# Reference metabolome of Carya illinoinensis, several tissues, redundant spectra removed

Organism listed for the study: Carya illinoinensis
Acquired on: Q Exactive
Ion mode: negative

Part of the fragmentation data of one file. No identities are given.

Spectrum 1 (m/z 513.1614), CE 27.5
Product m/z,abundance [%]
108.0205,20
123.0440,10
125.0234,78
152.0106,45
167.0341,84
168.0056,9
169.0134,100
271.0458,13
331.0670,18
513.1603,56

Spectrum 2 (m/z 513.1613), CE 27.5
Product m/z,abundance [%]
61.9870,39
123.0077,8
124.0155,21
125.0234,64
149.9948,26
168.0055,75
169.0129,8
181.0862,11
341.0667,8
513.1604,100

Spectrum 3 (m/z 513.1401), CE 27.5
Product m/z,abundance [%]
59.0125,14
119.0491,94
174.0314,12
175.0392,76
189.0548,12
200.0471,20
294.0533,12
295.0975,43
339.0870,36
351.0871,100

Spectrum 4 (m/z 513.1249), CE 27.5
Product m/z,abundance [%]
59.0125,31
71.0125,24
87.0075,33
101.0232,11
115.0025,60
189.0547,15
233.0454,11
271.1084,12
297.0819,11
337.0775,100

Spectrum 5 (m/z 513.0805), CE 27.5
Product m/z,abundance [%]
59.0125,39
61.9870,25
71.0126,25
88.9868,25
89.0232,18
173.0447,30
174.0314,100
175.0392,50
177.0549,50
477.1036,21

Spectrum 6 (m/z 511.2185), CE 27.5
Product m/z,abundance [%]
59.0125,17
87.0439,6
93.0333,8
108.0205,5
121.0647,7
152.0105,12
165.0548,100
167.0340,23
201.1125,8
327.1082,11

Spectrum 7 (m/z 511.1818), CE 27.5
Product m/z,abundance [%]
61.9870,4
81.0333,5
123.0441,30
125.0235,5
167.0341,100
168.0374,4
191.0342,21
209.0450,6
448.0965,6
511.1824,9

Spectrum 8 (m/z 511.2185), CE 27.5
Product m/z,abundance [%]
59.0125,17
87.0439,6
93.0333,8
108.0205,5
121.0647,7
152.0105,12
165.0548,100
167.0340,23
201.1125,8
327.1082,11

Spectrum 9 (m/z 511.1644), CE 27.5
Product m/z,abundance [%]
59.0125,3
71.0125,4
85.0282,3
95.0490,8
120.9954,100
122.0363,3
123.0443,5
161.0242,4
173.0449,3
181.0862,14

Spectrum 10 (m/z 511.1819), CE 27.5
Product m/z,abundance [%]
95.0490,2
108.0205,20
123.0441,11
152.0105,48
153.0137,2
165.0547,4
167.0340,100
168.0374,5
181.0861,4

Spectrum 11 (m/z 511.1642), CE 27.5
Product m/z,abundance [%]
71.0125,7
85.0282,6
95.0490,16
119.0855,5
120.9954,100
122.0363,8
123.0441,9
161.0239,4
161.0445,5
181.0863,23

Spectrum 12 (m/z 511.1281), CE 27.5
Product m/z,abundance [%]
59.0125,5
61.9871,3
71.0125,9
73.9819,5
74.9897,90
125.0236,4
136.9904,100
168.0061,3
195.0657,3
319.1759,4

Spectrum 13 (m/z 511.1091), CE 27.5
Product m/z,abundance [%]
59.0125,4
71.0125,2
72.9917,2
75.0074,22
89.0231,4
135.0288,100
161.0234,5
187.0392,11
231.0293,6
331.0460,3

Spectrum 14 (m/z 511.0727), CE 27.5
Product m/z,abundance [%]
59.0125,49
125.0234,21
136.9906,15
149.9950,14
168.0054,19
175.0394,14
259.0242,13
287.0199,28
331.0092,26
451.3290,100

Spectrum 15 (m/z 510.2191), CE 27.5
Product m/z,abundance [%]
61.9870,100
165.0183,12
175.0392,10
271.0247,38
299.0195,54
300.0256,14
314.0430,59
315.0508,66
447.0929,86
448.0966,14

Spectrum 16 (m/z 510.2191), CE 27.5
Product m/z,abundance [%]
61.9870,100
174.0312,4
175.0392,19
277.0510,3
330.0523,2
331.0610,5
348.0632,13
349.0718,7
349.2015,4
447.0937,3

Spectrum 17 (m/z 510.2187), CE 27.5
Product m/z,abundance [%]
61.9870,100

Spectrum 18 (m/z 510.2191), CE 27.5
Product m/z,abundance [%]
61.9870,100
165.0183,12
175.0392,10
271.0247,38
299.0195,54
300.0256,14
314.0430,59
315.0508,66
447.0929,86
448.0966,14

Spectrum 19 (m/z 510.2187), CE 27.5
Product m/z,abundance [%]
61.9870,100

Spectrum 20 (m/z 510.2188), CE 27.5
Product m/z,abundance [%]
59.0124,3
61.9870,100
161.0235,5
303.0651,2
329.0453,19
330.0518,7
331.0605,3
346.0461,2
347.0554,31
348.0629,17

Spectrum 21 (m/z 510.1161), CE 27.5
Product m/z,abundance [%]
59.0125,6
61.9870,100
161.0235,8
303.0655,4
329.0453,27
330.0518,9
346.0465,4
347.0553,43
348.0626,18
510.1163,12

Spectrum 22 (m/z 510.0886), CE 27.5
Product m/z,abundance [%]
61.9870,55
165.0186,13
202.0260,12
271.0246,31
299.0197,58
300.0267,11
314.0432,57
315.0508,72
447.0931,100
448.0961,15

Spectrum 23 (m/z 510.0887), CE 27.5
Product m/z,abundance [%]
61.9870,40
165.0183,9
175.0394,4
271.0247,44
299.0194,74
300.0253,15
314.0429,77
315.0503,54
447.0929,100
448.0964,12

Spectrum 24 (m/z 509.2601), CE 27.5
Product m/z,abundance [%]
59.0125,100
71.0125,23
101.0231,24
131.0339,23
257.0451,46
272.0689,24
287.0923,49
317.1966,61
329.0455,26
347.0553,30

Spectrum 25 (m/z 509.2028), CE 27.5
Product m/z,abundance [%]
119.0492,100
120.0525,3
163.0392,93
164.0426,4
509.2044,5

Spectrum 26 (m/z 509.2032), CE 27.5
Product m/z,abundance [%]
61.9870,6
119.0491,86
120.9954,20
151.0027,5
163.0391,100
255.0296,9
271.0247,16
300.0273,32
301.0351,21
447.0929,50

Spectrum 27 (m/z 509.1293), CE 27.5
Product m/z,abundance [%]
59.0125,10
123.0076,10
125.0233,44
135.0443,8
151.0028,8
169.0134,55
195.0656,15
313.0565,14
491.1182,9
509.1297,100

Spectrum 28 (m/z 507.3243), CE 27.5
Product m/z,abundance [%]
59.0124,100
145.8367,48
181.7993,53
217.8395,49
315.1806,58

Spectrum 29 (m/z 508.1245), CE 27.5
Product m/z,abundance [%]
61.9870,38
161.0234,12
211.0396,10
329.0450,11
330.0530,71
331.0573,10
347.0555,27
348.0635,100
349.0667,13
427.1191,11

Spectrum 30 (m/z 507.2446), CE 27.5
Product m/z,abundance [%]
59.0125,100
71.0125,24
125.0234,45
169.0134,56
201.1126,22
225.1126,35
323.1348,23
327.0873,20
331.0674,23
507.2433,80

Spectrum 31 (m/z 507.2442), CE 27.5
Product m/z,abundance [%]
59.0125,95
71.0125,57
89.0231,24
101.0232,60
113.0234,23
131.0339,47
135.0440,37
179.0343,34
315.1808,100
447.2233,71

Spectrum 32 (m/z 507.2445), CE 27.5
Product m/z,abundance [%]
59.0125,100
71.0125,41
85.0283,16
89.0232,40
101.0232,40
113.0234,18
131.0340,51
161.0445,15
315.1810,66
447.2235,25

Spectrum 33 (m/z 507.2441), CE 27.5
Product m/z,abundance [%]
59.0125,61
71.0125,45
73.0282,15
85.0282,21
101.0232,43
113.0233,21
131.0339,25
161.0446,26
315.1810,72
447.2233,100

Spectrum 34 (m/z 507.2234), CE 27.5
Product m/z,abundance [%]
59.0125,10
71.0125,8
93.0333,31
135.0441,7
137.0234,89
139.0390,7
153.0911,7
183.1018,9
205.0499,6
507.2235,100

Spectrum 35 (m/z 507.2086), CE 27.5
Product m/z,abundance [%]
59.0125,100
71.0125,7
89.0232,4
101.0233,5
125.0232,4
161.0450,7
181.0499,30
196.0734,36
211.0970,87
212.1000,5

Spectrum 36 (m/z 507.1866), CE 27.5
Product m/z,abundance [%]
59.0125,31
71.0126,3
137.0235,11
160.0156,4
165.0184,40
175.0393,6
285.1133,100
286.1166,10
345.0405,5
359.2808,4

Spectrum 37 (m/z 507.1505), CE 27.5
Product m/z,abundance [%]
123.0077,15
124.0156,27
139.0391,14
175.0029,33
179.0342,14
190.0264,92
205.0500,100
223.0608,17
367.1031,26
507.1496,71

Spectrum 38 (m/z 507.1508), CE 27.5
Product m/z,abundance [%]
123.0077,17
124.0156,35
135.0440,12
139.0392,15
149.0235,13
175.0028,41
190.0264,96
205.0500,100
367.1031,27
507.1510,67

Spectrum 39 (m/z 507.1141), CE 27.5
Product m/z,abundance [%]
59.0125,10
123.0077,9
125.0233,49
134.0361,13
149.0598,69
169.0134,60
193.0500,32
313.0565,33
355.1032,19
507.1141,100

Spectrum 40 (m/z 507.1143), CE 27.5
Product m/z,abundance [%]
59.0125,19
71.0125,6
125.0233,71
134.0364,8
168.0055,9
169.0133,100
225.1125,7
313.0565,7
331.0668,35
507.1151,28

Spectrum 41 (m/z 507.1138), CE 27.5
Product m/z,abundance [%]
59.0125,19
123.0077,23
125.0234,46
134.0363,27
151.0028,17
169.0133,61
175.0392,33
193.0501,21
235.0607,21
507.1144,100

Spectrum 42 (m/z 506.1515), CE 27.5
Product m/z,abundance [%]
122.0362,9
152.0343,100
153.0377,4

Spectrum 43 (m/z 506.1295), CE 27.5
Product m/z,abundance [%]
59.0125,5
71.0125,3
89.0232,3
108.0205,10
131.0339,2
138.0186,100
139.0224,3
175.0027,3
190.0264,6
205.0501,4

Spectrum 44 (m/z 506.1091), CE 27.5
Product m/z,abundance [%]
61.9870,84
189.0180,12
345.0406,28
346.0473,60
371.0549,13
382.0835,19
399.0872,15
425.1035,52
443.1138,100
444.1212,16

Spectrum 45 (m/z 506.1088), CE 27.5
Product m/z,abundance [%]
59.0125,2
61.9870,100
121.0286,2

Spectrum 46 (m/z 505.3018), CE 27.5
Product m/z,abundance [%]
59.0125,49
71.0125,18
73.0282,6
85.0283,8
89.0232,4
101.0232,11
113.0233,5
175.0392,5
239.2007,5
505.2981,100

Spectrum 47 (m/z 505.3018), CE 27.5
Product m/z,abundance [%]
59.0115,9
71.0114,12
75.0063,16
85.0270,15
99.0063,8
113.0232,21
249.0612,17
255.2326,100
256.2362,8
505.3079,86

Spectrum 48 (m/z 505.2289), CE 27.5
Product m/z,abundance [%]
59.0125,100
71.0125,52
85.0283,11
89.0231,57
101.0231,32
113.0233,13
131.0339,43
149.0445,41
190.0264,10
191.0552,26

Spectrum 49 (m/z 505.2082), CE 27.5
Product m/z,abundance [%]
59.0125,2
131.0493,4
174.0315,11
175.0392,100
176.0428,8
505.2032,3

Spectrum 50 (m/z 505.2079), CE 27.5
Product m/z,abundance [%]
59.0125,9
71.0125,5
115.0542,24
123.0441,7
137.0235,6
159.0442,100
167.0341,22
177.0184,5
183.1019,9
225.1126,6

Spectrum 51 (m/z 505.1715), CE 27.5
Product m/z,abundance [%]
59.0125,44
71.0125,24
89.0231,20
101.0232,18
149.0235,17
175.0027,29
177.0184,64
190.0264,73
205.0499,70
505.1699,100

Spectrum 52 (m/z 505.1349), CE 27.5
Product m/z,abundance [%]
108.0205,38
123.0440,16
137.0234,18
152.0105,77
160.0156,42
161.0234,20
167.0340,100
175.0391,46
179.0341,15
337.0927,54

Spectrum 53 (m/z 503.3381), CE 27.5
Product m/z,abundance [%]
57.0332,4
59.0125,8
71.0125,4
73.0282,12
174.0316,4
175.0392,27
407.2954,13
485.3271,72
486.3304,11
503.3396,100

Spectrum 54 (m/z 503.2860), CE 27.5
Product m/z,abundance [%]
59.0125,6
71.0126,4
139.1119,3
174.0312,4
175.0391,21
325.2383,19
337.2381,2
355.2487,100
356.2524,10
503.2826,14

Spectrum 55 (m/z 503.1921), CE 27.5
Product m/z,abundance [%]
131.0491,4
174.0314,15
175.0391,100
176.0425,5
183.1018,2
225.1128,2

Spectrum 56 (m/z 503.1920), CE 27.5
Product m/z,abundance [%]
59.0124,2
131.0492,5
174.0314,14
175.0391,100
176.0424,6
183.1018,2
225.1125,2

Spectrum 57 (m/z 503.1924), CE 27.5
Product m/z,abundance [%]
59.0125,2
131.0492,4
139.0756,2
174.0314,15
175.0391,100
176.0425,5
183.1018,3
225.1127,2

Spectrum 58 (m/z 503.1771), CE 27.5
Product m/z,abundance [%]
59.0125,10
71.0126,10
149.0235,12
164.0470,18
175.0027,21
190.0264,62
205.0500,76
206.0529,7
223.0607,31
503.1770,100

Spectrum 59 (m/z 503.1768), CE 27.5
Product m/z,abundance [%]
59.0125,14
71.0125,11
149.0235,21
164.0469,20
175.0027,30
190.0264,87
205.0500,100
223.0606,44
265.0717,15
503.1769,99

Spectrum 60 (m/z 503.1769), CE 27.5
Product m/z,abundance [%]
59.0125,12
71.0126,10
149.0234,23
164.0469,23
175.0027,42
190.0263,100
205.0499,93
223.0605,45
265.0717,10
503.1768,92

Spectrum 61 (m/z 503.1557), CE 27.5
Product m/z,abundance [%]
59.0125,14
71.0125,18
89.0231,9
101.0232,9
113.0232,6
133.0284,34
135.0441,11
161.0235,100
179.0342,8
503.1562,56

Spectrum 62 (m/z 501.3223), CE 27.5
Product m/z,abundance [%]
59.0111,3
71.0110,2
73.0266,4
339.2534,8
407.2961,5
423.2917,2
455.3164,55
456.3200,9
457.3349,2
501.3226,100

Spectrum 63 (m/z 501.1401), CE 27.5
Product m/z,abundance [%]
119.0491,100
158.0364,26
160.0156,20
161.0235,32
163.0391,56
175.0391,32
177.0550,11
323.0769,25
337.0930,25
501.1401,34

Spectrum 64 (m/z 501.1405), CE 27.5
Product m/z,abundance [%]
59.0125,11
71.0125,8
117.0334,27
119.0492,8
145.0285,100
160.0157,8
163.0392,10
175.0391,14
193.0499,7
337.0927,12

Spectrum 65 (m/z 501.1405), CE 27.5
Product m/z,abundance [%]
59.0125,11
71.0125,8
117.0334,27
119.0492,8
145.0285,100
160.0157,8
163.0392,10
175.0391,14
193.0499,7
337.0927,12

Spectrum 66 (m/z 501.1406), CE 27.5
Product m/z,abundance [%]
71.0125,5
119.0492,100
132.0208,8
134.0365,7
160.0157,30
163.0392,89
175.0392,33
193.0499,7
337.0929,25
501.1399,11

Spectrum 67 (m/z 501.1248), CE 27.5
Product m/z,abundance [%]
109.0282,6
147.0442,7
149.0597,11
175.0389,7
189.0549,15
217.0501,10
237.0403,6
295.0818,10
339.0718,100
340.0751,10

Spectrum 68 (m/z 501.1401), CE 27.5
Product m/z,abundance [%]
119.0491,100
133.0285,10
158.0364,19
160.0156,21
161.0235,29
163.0391,51
175.0392,32
323.0769,24
337.0928,24
501.1404,27

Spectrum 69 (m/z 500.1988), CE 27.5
Product m/z,abundance [%]
61.9870,100
145.0285,5
149.0599,3
193.0499,3
307.0822,2
338.0748,3

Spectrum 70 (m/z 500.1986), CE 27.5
Product m/z,abundance [%]
59.0124,2
61.9870,100
145.0286,5
149.0596,3
193.0499,3
338.0742,3

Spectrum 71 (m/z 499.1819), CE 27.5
Product m/z,abundance [%]
69.9838,2
71.0126,2
85.0281,1
87.0439,2
108.0205,20
109.0285,15
152.0106,29
153.0185,10
315.0721,8
499.1821,100

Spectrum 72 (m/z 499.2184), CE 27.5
Product m/z,abundance [%]
123.0441,63
124.0474,2
153.0547,100
154.0582,4
315.1084,4

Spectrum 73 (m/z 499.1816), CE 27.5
Product m/z,abundance [%]
123.0078,15
123.0440,65
125.0233,18
151.0026,12
153.0547,100
169.0133,33
185.1176,11
199.1331,13
211.0242,7
499.1815,91

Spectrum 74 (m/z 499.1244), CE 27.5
Product m/z,abundance [%]
133.0284,12
135.0441,18
161.0235,34
174.0314,35
175.0392,100
179.0342,15
251.0558,10
281.0667,12
323.0771,32
341.0873,12

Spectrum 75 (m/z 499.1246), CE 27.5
Product m/z,abundance [%]
135.0442,15
161.0234,34
169.0132,11
174.0313,36
175.0392,100
179.0341,14
190.0263,13
205.0498,12
281.0659,10
323.0770,28

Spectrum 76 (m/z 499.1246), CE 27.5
Product m/z,abundance [%]
59.0125,5
131.0703,8
148.0520,5
163.0392,6
163.0755,7
187.0391,6
293.1240,20
295.0608,21
337.0716,100
338.0751,11

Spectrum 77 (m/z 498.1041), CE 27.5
Product m/z,abundance [%]
61.9870,100
125.0235,4
169.0134,4
177.0184,3
189.0187,6
190.0257,2
217.0138,5
341.0663,16
435.1082,18
436.1128,3

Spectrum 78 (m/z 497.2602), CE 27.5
Product m/z,abundance [%]
59.0125,68
71.0125,34
73.0282,11
85.0281,17
101.0232,37
113.0232,14
131.0340,43
305.1968,100
306.2000,10
437.2388,20

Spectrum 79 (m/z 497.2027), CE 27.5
Product m/z,abundance [%]
123.0080,2
123.0441,74
124.0474,2
125.0234,5
153.0548,100
154.0581,4
169.0135,6
181.0863,5
315.1085,7

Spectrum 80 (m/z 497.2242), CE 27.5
Product m/z,abundance [%]
59.0125,59
71.0125,51
87.0439,50
89.0232,48
101.0233,31
113.0232,20
119.0340,20
151.0601,27
201.1126,65
313.1139,100

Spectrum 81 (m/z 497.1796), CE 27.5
Product m/z,abundance [%]
59.0125,27
61.9869,21
158.0364,100
159.0443,40
160.0158,69
161.0233,33
175.0393,73
323.0763,18
329.0648,23
337.0927,44

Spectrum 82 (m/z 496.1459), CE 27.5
Product m/z,abundance [%]
59.0124,2
61.9870,100

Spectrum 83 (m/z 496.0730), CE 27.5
Product m/z,abundance [%]
59.0126,10
61.9870,21
69.9149,9
151.0023,17
255.0296,18
271.0245,47
300.0271,95
301.0346,58
433.0776,100
434.0824,11

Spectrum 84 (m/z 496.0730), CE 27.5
Product m/z,abundance [%]
61.9869,8
151.0027,9
243.0296,5
255.0293,12
271.0248,33
300.0271,74
301.0348,65
302.0387,7
433.0771,100
434.0798,11

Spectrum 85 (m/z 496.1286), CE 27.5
Product m/z,abundance [%]
59.0125,4
71.0125,4
79.9560,24
96.9588,100
101.0232,3
125.0232,3
318.0341,3
464.0989,5
478.1173,8
496.1277,46

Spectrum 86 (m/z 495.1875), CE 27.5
Product m/z,abundance [%]
93.0333,5
108.0205,22
123.0441,11
137.0236,3
152.0106,47
167.0341,100
168.0373,4
173.0447,15
277.0866,3
495.1900,8

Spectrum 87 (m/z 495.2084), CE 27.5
Product m/z,abundance [%]
59.0125,82
71.0125,73
89.0232,67
101.0233,44
113.0232,30
119.0339,28
181.0860,41
225.1125,45
313.1138,100
495.2144,67

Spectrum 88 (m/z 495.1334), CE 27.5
Product m/z,abundance [%]
59.0125,5
71.0125,2
89.0230,2
108.0442,2
120.9954,100
136.0759,3
145.0284,2
211.0426,5
271.1087,22
272.1121,2

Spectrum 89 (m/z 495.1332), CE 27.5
Product m/z,abundance [%]
57.0332,3
59.0123,3
71.0125,5
101.0235,3
113.0233,3
120.9954,100
122.0362,4
123.0440,16
161.0447,4
183.1017,8

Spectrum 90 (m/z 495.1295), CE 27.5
Product m/z,abundance [%]
109.0283,24
123.0441,27
125.0233,33
137.0234,26
165.0183,38
167.0341,42
190.0265,19
205.0500,28
245.0820,15
289.0718,100

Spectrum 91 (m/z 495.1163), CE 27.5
Product m/z,abundance [%]
108.0205,82
109.0285,30
123.0077,9
152.0105,79
153.0184,24
182.0213,7
183.0291,17
197.0448,9
327.0721,13
495.1144,100

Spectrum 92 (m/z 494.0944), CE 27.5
Product m/z,abundance [%]
59.0125,5
61.9870,100
71.0126,6
107.0491,5
181.0861,10
183.1015,4
255.0299,7
284.0325,9
285.0397,8
431.0979,18

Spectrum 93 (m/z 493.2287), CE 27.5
Product m/z,abundance [%]
59.0125,46
61.9870,42
71.0125,49
85.0282,24
101.0232,36
131.0340,61
161.0447,23
165.0548,68
315.1811,100
447.2228,38

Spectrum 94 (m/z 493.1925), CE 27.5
Product m/z,abundance [%]
59.0125,88
71.0125,100
89.0231,58
96.9589,54
101.0232,69
125.0235,52
135.0440,54
161.0236,60
179.0342,69
493.1929,62

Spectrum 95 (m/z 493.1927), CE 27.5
Product m/z,abundance [%]
59.0125,100
71.0125,84
73.0282,39
89.0231,55
101.0232,55
125.0234,53
169.0134,68
317.0280,36
331.0656,48
345.1555,54

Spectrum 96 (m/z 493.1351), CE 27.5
Product m/z,abundance [%]
59.0125,9
71.0125,8
123.0076,9
125.0234,17
137.0233,7
151.0027,20
169.0133,23
178.9978,9
317.0298,52
493.1340,100

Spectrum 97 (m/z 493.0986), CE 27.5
Product m/z,abundance [%]
59.0125,22
71.0125,17
124.0154,14
125.0233,45
149.9948,26
161.0235,23
168.0054,56
169.0134,19
331.0680,55
493.0970,100

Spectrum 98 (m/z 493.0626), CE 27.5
Product m/z,abundance [%]
107.0127,21
109.0283,14
123.0076,10
125.0234,21
137.0234,32
151.0028,56
169.0133,21
178.9978,33
317.0300,100
493.0625,15

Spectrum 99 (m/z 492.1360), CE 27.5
Product m/z,abundance [%]
108.0205,8
138.0186,100
139.0221,3

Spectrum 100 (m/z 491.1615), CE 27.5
Product m/z,abundance [%]
59.0124,9
71.0125,7
73.0282,5
89.0231,17
103.0386,3
131.0340,7
149.0446,100
229.0134,3
275.0201,3
300.9982,5

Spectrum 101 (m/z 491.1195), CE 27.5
Product m/z,abundance [%]
108.0205,54
109.0284,34
134.0361,7
152.0105,62
153.0184,34
160.0156,26
161.0230,15
175.0393,21
315.0720,18
491.1194,100

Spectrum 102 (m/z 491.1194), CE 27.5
Product m/z,abundance [%]
108.0206,70
109.0285,27
152.0106,84
153.0185,23
160.0157,35
161.0236,21
175.0392,31
300.0272,12
315.0740,18
491.1201,100

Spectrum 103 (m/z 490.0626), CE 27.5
Product m/z,abundance [%]
270.9877,44
273.0040,59
298.9832,77
299.9910,72
300.9983,45
315.0509,79
406.0538,36
432.0331,64
433.0400,44
490.0614,100

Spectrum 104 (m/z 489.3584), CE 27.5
Product m/z,abundance [%]
57.0332,2
59.0124,1
427.3198,1
429.3386,1
489.3574,100

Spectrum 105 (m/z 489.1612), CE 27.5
Product m/z,abundance [%]
59.0125,15
71.0125,11
89.0232,8
149.0234,25
164.0469,22
175.0028,40
190.0264,100
205.0499,97
223.0606,41
489.1609,83

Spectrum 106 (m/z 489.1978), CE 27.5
Product m/z,abundance [%]
59.0125,100
71.0125,96
89.0231,75
101.0232,58
113.0232,30
119.0339,37
125.0234,34
145.0285,27
165.0912,78
336.0696,29

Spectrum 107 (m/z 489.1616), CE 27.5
Product m/z,abundance [%]
59.0125,18
71.0126,15
134.0364,36
160.0157,61
175.0392,66
190.0267,17
193.0500,49
205.0499,19
235.0607,24
489.1616,100

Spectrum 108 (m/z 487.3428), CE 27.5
Product m/z,abundance [%]
421.3116,1
487.3428,100

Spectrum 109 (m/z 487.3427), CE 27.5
Product m/z,abundance [%]
421.3098,1
487.3427,100

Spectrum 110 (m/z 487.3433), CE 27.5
Product m/z,abundance [%]
59.0125,2
73.0281,2
109.0648,2
307.1338,7
324.0269,4
325.0341,3
423.3281,3
467.3180,2
469.3362,3
487.3435,100

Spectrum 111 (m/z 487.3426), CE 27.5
Product m/z,abundance [%]
409.3106,1
487.3427,100

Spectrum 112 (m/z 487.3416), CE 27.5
Product m/z,abundance [%]
324.0273,1
325.0341,1
409.3113,1
487.3426,100

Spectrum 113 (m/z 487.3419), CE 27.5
Product m/z,abundance [%]
59.0125,1
324.0273,2
325.0345,2
487.3426,100

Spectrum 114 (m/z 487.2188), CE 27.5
Product m/z,abundance [%]
59.0125,53
61.9870,42
71.0125,27
101.0232,20
161.0963,19
175.0391,20
187.1120,31
324.0271,100
325.0344,81
487.2167,89

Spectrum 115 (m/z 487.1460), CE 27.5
Product m/z,abundance [%]
59.0125,27
98.0236,28
134.0363,55
175.0391,23
176.0470,33
191.0705,40
193.0498,65
235.0607,100
311.0982,42
487.1430,62

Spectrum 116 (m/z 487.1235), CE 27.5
Product m/z,abundance [%]
59.0124,8
61.9870,28
131.0492,4
174.0314,15
175.0391,100
176.0426,5
209.0444,5
278.0217,4
324.0271,27
325.0345,20

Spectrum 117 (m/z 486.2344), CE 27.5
Product m/z,abundance [%]
59.0125,38
71.0125,19
89.0231,19
96.9588,21
98.0235,100
134.0363,19
191.0705,17
193.0499,25
235.0607,36
311.0980,19

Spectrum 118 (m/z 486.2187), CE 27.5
Product m/z,abundance [%]
59.0125,3
61.9870,100
71.0125,2
324.0275,5
325.0357,4
